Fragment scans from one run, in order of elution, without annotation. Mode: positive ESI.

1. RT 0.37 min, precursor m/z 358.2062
341.0752	100
341.1619	34
256.9487	24
274.9594	8
175.0875	7
87.0393	6
219.1095	6
133.0785	5
103.0333	5
89.0549	5
195.1118	5

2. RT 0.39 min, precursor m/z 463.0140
299.0096	100
135.0019	57
463.0134	26
217.0066	10
217.0812	8
268.9951	4
299.0862	4

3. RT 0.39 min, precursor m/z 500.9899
268.9987	100
500.9917	92
418.9897	42
186.9944	39
433.0066	29
358.9838	22
104.9920	19
172.9805	19
254.9802	19
440.9816	12
314.9680	10
332.9883	10
351.0104	7
299.0099	7
432.9853	5
255.0064	4
105.0066	4

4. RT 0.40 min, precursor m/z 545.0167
355.2837	100
299.0081	84
383.3156	67
135.0026	57
545.0190	54
463.0158	36
380.9980	12
327.2544	12
462.9664	11
217.0062	10
269.0001	10
484.9742	9
155.1416	8
380.9495	7
217.0803	6
186.9986	6
299.0806	6
484.9267	5
104.9934	4
320.9291	4

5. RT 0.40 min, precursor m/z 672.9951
344.9842	100
508.9915	87
672.9933	68
262.9817	29
590.9955	17
426.9902	15

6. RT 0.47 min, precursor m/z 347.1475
347.1464	100
220.9682	20
302.9748	6
265.1619	5
128.9542	5
301.1150	4
319.1127	3
88.1182	3
287.1214	2
301.0988	2
330.2011	2
302.9514	2
199.0184	2
306.2483	1
303.0066	1
57.0784	1
183.0009	1

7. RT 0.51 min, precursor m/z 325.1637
279.1213	100
307.1563	66
233.0810	50
237.1118	50
195.0997	43
135.0802	35
163.0744	32
191.0679	28
209.1138	24
121.0639	18
205.0914	17
209.1229	14
160.0428	12
161.0446	11
121.0721	11
123.0793	11
88.1147	11
55.0212	8
235.1290	7
119.0874	5
256.9687	5
105.0741	5
208.1633	4

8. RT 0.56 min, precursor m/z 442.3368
442.3308	100
425.3133	71
59.0517	21
311.2004	19
117.0915	17
327.2863	15
407.2534	11
57.0412	4
215.9494	4

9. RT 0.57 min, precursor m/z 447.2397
447.2385	100
59.0635	37
416.2080	5
430.2182	5
60.0638	4
364.9715	4
340.9781	3
280.9601	3
119.0878	2
176.9311	2
60.0841	2
430.1262	2
430.1789	2

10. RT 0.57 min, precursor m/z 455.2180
455.2151	100
69.0462	52
387.1799	14
105.0696	5

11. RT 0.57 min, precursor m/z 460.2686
460.2697	100
299.2231	39
415.2149	37
271.1876	25
119.0851	19
327.2540	17
74.0978	16
355.2880	11
281.1348	10
299.1850	8
135.0831	7
127.1132	6
73.0775	4
387.1736	4
57.0747	2
155.1336	2
105.0686	2

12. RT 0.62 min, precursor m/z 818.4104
415.2119	100
432.2390	53
387.1811	24
818.4108	21
404.2075	14
119.0861	12
281.1392	5

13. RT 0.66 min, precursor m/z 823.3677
437.1923	100
409.1607	21
823.3674	21

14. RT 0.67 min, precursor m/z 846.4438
415.2114	100
432.2385	56
846.4428	28
119.0855	11
281.1389	7

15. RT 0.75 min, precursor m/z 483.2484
483.2492	100
69.0466	42
415.2117	39
119.0856	21
362.9286	6
135.0807	5
378.9579	4
281.1395	3
296.9607	2

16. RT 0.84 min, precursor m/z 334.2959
334.2946	100
225.0655	14
242.2483	14
299.2243	11
256.9617	11
209.0290	9
283.0501	9
201.1504	7
286.2723	6
274.9755	5
223.0640	5
316.2788	4
207.0305	4
299.1784	3
227.0357	3
317.2486	3
166.1070	3
299.0787	2
88.0763	2
229.9216	2
173.1170	2
95.0846	2
315.9991	2
317.2168	2
150.0626	2
227.0527	2
224.0633	2
193.1881	1
192.9967	1
274.9335	1
132.0993	1
162.1118	1
293.2010	1
281.1972	1
257.1110	1
250.9968	1

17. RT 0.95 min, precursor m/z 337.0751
337.0764	100
216.9469	13
214.9517	11
234.9634	5
279.0946	4
274.9688	4
256.9686	2
59.0637	2

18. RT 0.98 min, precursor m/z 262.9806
104.9933	100
203.0435	55
180.9761	47
101.0090	38
143.0205	36
143.0582	26
102.9681	18
82.9995	16
142.9409	16
121.0277	10

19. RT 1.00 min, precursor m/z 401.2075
59.0628	100
401.2078	80
296.9539	42
227.9142	14
172.9429	11
256.9633	8
314.9657	7
258.9625	5

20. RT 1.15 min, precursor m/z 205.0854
145.0079	100
163.9693	98
103.0090	72
145.0192	72
84.9990	52
102.9679	51
163.0626	42
190.1500	41
163.0161	34
78.9511	32
148.1091	32
63.9283	29
101.0145	27
102.9970	25
149.0213	24
145.9657	24
170.0898	22
145.0585	20
122.9573	18
188.9827	18
171.0797	17
162.1304	17
158.0909	17
113.0012	14
175.1248	13
159.1102	13
145.9190	12
123.0849	11
98.9752	10
95.0855	10
84.0046	9
154.9779	8
130.9762	8
57.0404	8
124.0788	7
121.0011	7

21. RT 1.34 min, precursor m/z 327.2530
327.2525	100
215.0243	17
127.1105	14
250.9956	9
152.0629	8
57.0727	7
153.0665	7
251.0467	7
168.0524	7
228.0926	6
59.0641	4
267.0034	4
98.9883	4
98.9780	3
109.1031	3
169.0660	3
233.0250	3
233.0370	3
151.0567	3
215.0519	2
67.0553	2
174.9905	2
244.9164	2
233.0504	2
227.0885	2
171.0777	1
77.0404	1
310.2212	1
266.9883	1
175.0071	1

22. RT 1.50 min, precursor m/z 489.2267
328.2564	100
327.2530	79
489.2203	28
57.0729	9
327.2317	8
105.0782	6
299.2229	5
128.1171	5
369.0546	5
328.2128	5
105.0669	4
127.1141	4

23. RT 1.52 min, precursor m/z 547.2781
547.2816	100
530.3636	20
59.0628	20
339.0058	9
502.8586	7
460.9600	5
484.9340	4
440.9718	4
420.9501	3
380.8439	3
356.2829	3
312.9259	3
426.8853	3
383.1292	2
133.1007	2
502.9979	2
119.0868	2
385.3272	2
383.1500	2
354.9328	1
503.0137	1

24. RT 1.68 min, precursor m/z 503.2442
420.9709	100
503.2405	74
338.9649	66
119.0846	33
398.8841	23
356.9938	23
105.0694	22
421.2273	20
336.8880	16
256.9677	15
339.0078	14
442.9386	14
262.9822	14
323.2280	14
342.2379	13
341.2358	13
396.9079	12
443.2231	10
442.9781	10
416.9742	10
397.1654	10
380.9120	9
342.2668	9
256.9412	8
382.9246	8
383.1862	8
105.0000	7
354.9123	7
274.9782	7
346.9561	7
316.9427	7
294.9216	7
486.3434	6
486.3609	6
458.9914	6
240.9896	6

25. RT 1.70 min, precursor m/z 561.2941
561.2957	100
59.0628	19
440.9632	10
456.9850	6
500.9411	5
474.9861	5
396.8954	5
500.9825	4
474.9492	4
394.8635	3
374.9745	3
412.8594	3
400.2682	3
423.0762	2
374.9313	2
352.9003	2
440.9160	2
414.9356	2
374.9062	2
256.9628	2
342.9561	2
479.3052	2
418.9478	2
414.9104	2
414.9765	2
410.9441	2
392.9836	1
350.9141	1
501.0757	1
501.1136	1
480.9388	1
436.9775	1
412.8704	1
374.9157	1
59.0853	1
338.9630	1

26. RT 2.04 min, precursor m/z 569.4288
511.3581	100
510.3547	13
184.0730	11
493.3463	7

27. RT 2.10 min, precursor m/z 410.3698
410.3757	100
59.0630	33
262.9790	13
393.3190	8
89.0617	7
218.9581	6
150.0259	4
393.2247	4
350.0082	4
235.1003	3
88.1158	3
151.0260	3

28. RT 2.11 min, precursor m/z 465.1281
223.0631	100
405.0002	83
283.0449	81
421.0027	70
357.0652	67
378.9668	53
373.1009	53
225.0580	48
299.0771	48
207.0335	44
281.0463	42
338.9763	38
272.8741	34
357.0216	32
301.0657	31
447.1144	29
224.0616	24
284.9593	23
316.9801	18
171.1355	18
271.1958	17
224.0845	15
209.0276	15
343.0146	13
282.0482	12
270.9762	11
247.0088	11
215.0205	10
404.8952	7
315.0057	6
271.9238	6

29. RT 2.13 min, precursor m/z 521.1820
521.1841	100
59.0631	56
355.2863	24
416.9128	24
327.2579	23
400.9358	20
460.9416	16
377.2706	15
432.9506	15
400.9771	12
460.9073	9
416.9669	8
352.9187	7
256.9579	6
396.8784	6
390.9827	6
377.2845	6
356.9783	6
374.9771	5
356.9549	4
330.9471	4
312.9313	4
127.1105	3
274.9753	3
272.9056	3
330.9272	3

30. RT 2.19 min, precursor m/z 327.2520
327.2532	100
266.9822	16
127.1126	16
57.0732	11
153.0712	8
229.1001	7
228.0924	5
204.9283	4
251.0632	4
251.0442	2
233.0379	2
98.9828	2
109.1049	2
77.0452	1

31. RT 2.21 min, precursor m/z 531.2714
531.2696	100
119.0850	75
397.2112	54
133.0659	25
356.2861	17
339.0097	17
327.2483	16
411.1766	12
365.8810	12
91.0614	4

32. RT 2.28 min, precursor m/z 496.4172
496.4178	100
283.1736	52
133.0832	15
479.3868	11
479.5199	8
89.0617	7
479.4077	6
177.1091	5
479.4294	4
195.1225	4
297.1553	3

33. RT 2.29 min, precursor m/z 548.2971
531.2814	100
119.0865	27
548.2975	21
307.1076	6
451.3762	6
263.1253	6
263.1384	6
397.2003	6
133.0677	5
411.1842	4
381.8792	4

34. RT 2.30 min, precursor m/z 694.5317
579.5323	100
694.5391	23

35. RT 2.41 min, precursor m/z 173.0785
113.9512	100
154.9755	98
173.0773	48
131.9613	38
71.9420	24
69.9619	15
54.9402	14
112.9239	13
113.9759	5
141.9589	4

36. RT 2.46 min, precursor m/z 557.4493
557.4453	100
59.0649	51
373.1028	36
357.0722	22
372.0921	16
522.3322	13
497.2623	11
256.9710	11
356.0898	9
356.0671	6
540.4169	4
371.2336	3

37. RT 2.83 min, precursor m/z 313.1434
149.0228	100
91.0549	80
313.1452	28
271.9382	21
205.0843	19
289.9488	8
98.9772	8
121.0319	6
239.0700	4

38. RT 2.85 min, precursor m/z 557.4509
557.4472	100
59.0620	34
374.0989	28
358.0642	14
495.2022	9
555.6146	5
356.0645	4
338.9641	4
540.1528	4
282.1017	4
374.9319	3
373.0977	3
332.9245	3
496.9405	2
496.9688	2
209.0221	2
149.0417	2
334.8548	2
281.0454	2
225.0634	2
89.0678	2

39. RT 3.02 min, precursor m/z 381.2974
381.2974	100
260.9573	22
172.9429	18
278.9664	7
298.9525	6
214.9544	6
216.9475	5
214.9917	4
258.9995	4
154.9307	3
200.9708	3
258.9588	3
320.9684	2
240.9882	2
232.9982	2
218.9461	2
190.9497	2
276.9891	2
364.3084	2
88.1147	1
339.9787	1
338.9854	1
260.1211	1
214.8708	1
258.9453	1
256.9622	1

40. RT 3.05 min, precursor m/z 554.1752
371.1011	100
355.0691	83
223.0630	29
281.0502	22
554.1758	19
266.9987	18
207.0313	8
537.1515	7
297.0822	6
519.1398	5
285.0098	4
225.0427	4

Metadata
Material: lipid standards
Method: positive mode
Run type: standard
Study: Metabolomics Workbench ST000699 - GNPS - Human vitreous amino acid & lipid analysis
